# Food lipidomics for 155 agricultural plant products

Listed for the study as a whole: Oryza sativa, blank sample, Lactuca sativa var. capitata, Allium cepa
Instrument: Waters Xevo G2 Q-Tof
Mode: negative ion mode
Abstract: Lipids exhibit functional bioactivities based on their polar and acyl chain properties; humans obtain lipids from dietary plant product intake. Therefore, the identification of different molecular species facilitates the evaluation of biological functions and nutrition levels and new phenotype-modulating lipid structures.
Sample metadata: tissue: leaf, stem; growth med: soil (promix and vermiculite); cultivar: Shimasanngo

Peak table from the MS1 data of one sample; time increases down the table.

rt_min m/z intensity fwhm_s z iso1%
6.07 671.475 6.1e2 14 - -
6.07 859.673 6.0e2 5 - -
6.07 517.462 4.4e2 5 - -
6.07 939.537 2.7e2 8 - -
6.07 697.485 2.1e2 2 - -
6.08 1081.767 6.9e2 6 1 62
6.08 872.665 4.6e2 7 - -
6.08 219.843 3.8e2 5 - -
6.09 197.809 6.6e2 9 - -
6.09 911.616 2.6e2 8 - -
6.09 623.479 2.3e2 4 - -
6.09 840.567 2.0e2 8 - -
6.09 719.463 4.3e2 5 - -
6.09 199.807 3.7e2 7 - -
6.09 101.930 3.0e2 5 - -
6.10 585.499 5.9e2 7 - -
6.10 1053.764 4.6e2 7 1 70
6.10 938.562 4.1e2 6 - -
6.12 1031.745 7.1e2 4 1 57
6.12 873.672 3.0e2 6 - -
6.12 732.632 2.9e2 8 - -
6.13 957.722 6.6e2 4 - -
6.13 1440.918 6.5e2 6 1 57
6.13 937.543 5.9e2 13 - -
6.13 742.657 4.9e2 5 - -
6.13 144.878 4.8e2 5 - -
6.13 873.655 3.9e2 6 - -
6.13 861.655 2.1e2 9 - -
6.15 884.666 5.3e2 6 - -
6.15 978.759 4.4e2 4 - -
6.17 1439.904 5.6e2 7 1 105
6.17 1055.768 2.8e2 4 - -
6.18 1006.771 5.4e2 5 - -
6.18 711.655 3.0e2 7 - -
6.18 1104.690 2.7e2 5 - -
6.18 726.671 2.3e2 8 - -
6.18 1102.734 2.1e2 7 - -
6.20 794.666 5.7e2 6 - -
6.20 1066.748 5.5e2 8 1 73
6.20 797.682 5.4e2 6 - -
6.20 1101.717 3.5e2 8 - -
6.20 824.653 2.1e2 6 - -
6.23 792.678 6.4e2 7 - -
6.23 812.615 2.6e2 4 - -
6.23 124.050 2.1e2 5 - -
6.26 963.721 2.0e2 4 - -
6.26 795.646 7.6e2 1 1 47
6.26 936.714 4.4e2 4 1 85
6.26 826.587 3.1e2 6 - -
6.26 221.845 2.1e2 2 - -
6.26 937.612 2.0e2 6 - -
6.26 1058.713 7.3e2 1 - -
6.26 299.199 4.6e2 3 - -
6.26 952.560 3.3e2 2 - -
6.26 898.640 2.8e2 4 - -
6.26 996.693 2.7e2 2 - -
6.26 938.632 2.7e2 2 - -
6.27 997.698 4.4e2 1 - -
6.27 219.846 3.4e2 3 - -
6.27 130.040 2.2e2 4 - -
6.27 1093.765 3.6e2 4 - -
6.27 320.720 2.1e2 7 - -
6.28 962.732 4.5e2 4 - -
6.28 950.612 3.0e2 2 - -
6.28 107.030 2.6e2 2 - -
6.28 121.040 2.2e2 1 - -
6.28 1439.910 5.5e2 4 - -
6.28 826.642 2.4e2 1 - -
6.28 1442.903 2.2e2 3 - -
6.28 695.461 6.1e2 3 - -
6.29 960.738 6.7e2 4 - -
6.29 1059.717 3.3e2 3 - -
6.29 195.813 6.7e2 4 - -
6.29 854.660 6.2e2 2 - -
6.29 601.518 5.9e2 4 - -
6.30 199.806 4.5e2 2 - -
6.30 159.980 2.7e2 3 - -
6.30 842.610 2.0e2 3 - -
6.30 123.059 2.0e2 9 - -
6.30 670.469 2.2e2 2 - -
6.31 195.811 5.2e2 10 - -
6.31 840.571 3.3e2 2 - -
6.31 320.715 3.2e2 2 - -
6.31 694.459 3.2e2 9 - -
6.31 842.659 2.2e2 3 - -
6.31 121.043 2.1e2 2 - -
6.31 938.539 3.8e2 6 1 56
6.31 900.707 2.6e2 1 - -
6.31 980.772 2.3e2 4 - -
6.32 144.880 2.8e2 4 - -
6.32 123.055 2.7e2 5 - -
6.34 1074.753 6.8e2 4 1 52
6.34 671.465 6.6e2 5 - -
6.34 1048.751 3.8e2 4 - -
6.34 1292.146 3.5e2 5 - -
6.36 134.039 2.6e2 4 - -
6.37 710.671 6.6e2 3 - -
6.37 1047.728 6.4e2 6 - -
6.37 524.513 4.8e2 4 - -
6.37 951.532 2.7e2 5 - -
6.37 928.768 2.2e2 3 - -
6.38 1443.923 7.5e2 4 - -
6.38 898.661 2.7e2 5 - -
6.39 670.455 3.7e2 7 - -
6.39 918.715 3.7e2 4 - -
6.39 924.706 3.1e2 4 - -
6.39 775.682 2.1e2 3 - -
6.39 903.680 5.8e2 5 - -
6.39 878.652 4.6e2 6 - -
6.39 1055.788 4.2e2 6 - -
6.39 808.640 3.8e2 3 - -
6.39 929.734 3.4e2 2 - -
6.39 692.438 2.5e2 9 - -
6.40 727.669 7.2e2 1 - -
6.40 911.708 7.0e2 4 - -
6.40 127.049 2.0e2 3 - -
6.41 759.652 6.9e2 1 - -
6.41 800.532 4.7e2 2 - -
6.41 1083.777 4.4e2 4 - -
6.41 1056.789 4.0e2 7 - -
6.41 322.714 3.4e2 2 - -
6.41 1440.899 3.1e2 6 - -
6.41 695.468 5.7e2 3 - -
6.41 840.586 3.9e2 7 - -
6.41 142.884 3.6e2 7 - -
6.42 790.612 5.7e2 4 - -
6.42 806.711 3.3e2 5 - -
6.42 912.693 3.1e2 4 - -
6.42 1069.786 2.1e2 2 - -
6.42 829.677 2.1e2 2 - -
6.42 1103.745 2.4e2 5 - -
6.42 741.683 2.2e2 3 - -
6.43 868.599 6.6e2 2 - -
6.43 807.694 3.9e2 4 - -
6.43 134.036 2.6e2 2 - -
6.43 778.680 2.5e2 4 - -
6.44 776.686 4.6e2 5 - -
6.44 696.470 2.6e2 16 - -
6.44 800.554 2.5e2 4 - -
6.45 692.657 7.1e2 4 - -
6.45 770.674 6.9e2 5 1 44
6.45 939.557 4.2e2 3 - -
6.45 162.840 3.4e2 1 - -
6.45 836.673 3.3e2 4 - -
6.45 137.008 2.0e2 3 - -
6.45 782.681 2.0e2 4 - -
6.45 820.636 5.1e2 4 - -
6.45 1085.786 3.0e2 4 - -
6.45 938.562 2.5e2 5 - -
6.46 756.439 2.1e2 3 - -
6.47 938.531 7.8e2 3 - -
6.47 691.436 6.7e2 4 - -
6.47 1068.763 4.4e2 6 - -
6.47 951.533 3.6e2 3 - -
6.47 840.592 3.5e2 3 - -
6.47 136.050 3.0e2 5 - -
6.48 670.457 4.7e2 2 - -
6.48 124.053 2.5e2 8 - -
6.48 732.453 2.5e2 2 - -
6.48 695.465 6.0e2 12 - -
6.48 777.685 4.0e2 5 - -
6.48 867.676 3.5e2 3 - -
6.48 800.529 4.7e2 2 - -
6.48 697.479 3.9e2 1 - -
6.48 672.467 3.6e2 5 - -
6.49 693.460 7.8e2 2 - -
6.49 1032.783 3.2e2 3 - -
6.49 770.687 2.5e2 2 - -
6.49 101.934 2.7e2 4 - -
6.49 137.036 2.7e2 5 - -
6.50 144.879 3.2e2 3 - -
6.50 159.976 3.1e2 1 - -
6.50 902.668 2.2e2 3 - -
6.50 953.536 2.1e2 1 - -
6.51 1443.933 5.0e2 2 - -
6.51 870.631 3.6e2 2 1 79
6.51 694.451 3.6e2 5 - -
6.51 692.442 3.0e2 2 - -
6.51 697.483 2.4e2 2 - -
6.51 866.673 7.9e2 3 - -
6.51 616.538 2.7e2 1 - -
6.52 948.745 3.9e2 2 - -
6.52 137.011 2.8e2 4 - -
6.53 760.653 2.7e2 2 - -
6.53 134.037 2.1e2 3 - -
6.53 549.527 2.0e2 4 - -
6.53 195.812 7.2e2 12 - -
6.53 121.045 3.3e2 3 - -
6.53 255.824 2.1e2 2 - -
6.53 615.536 6.8e2 4 - -
6.53 886.693 4.1e2 2 - -
6.53 852.667 2.4e2 1 - -
6.53 1440.907 2.3e2 7 - -
6.54 764.607 4.8e2 6 - -
6.54 856.672 4.7e2 3 - -
6.54 867.680 4.3e2 1 - -
6.54 952.518 3.0e2 1 1 54
6.54 142.880 2.7e2 4 - -
6.54 144.883 2.2e2 2 - -
6.54 257.817 2.0e2 3 - -
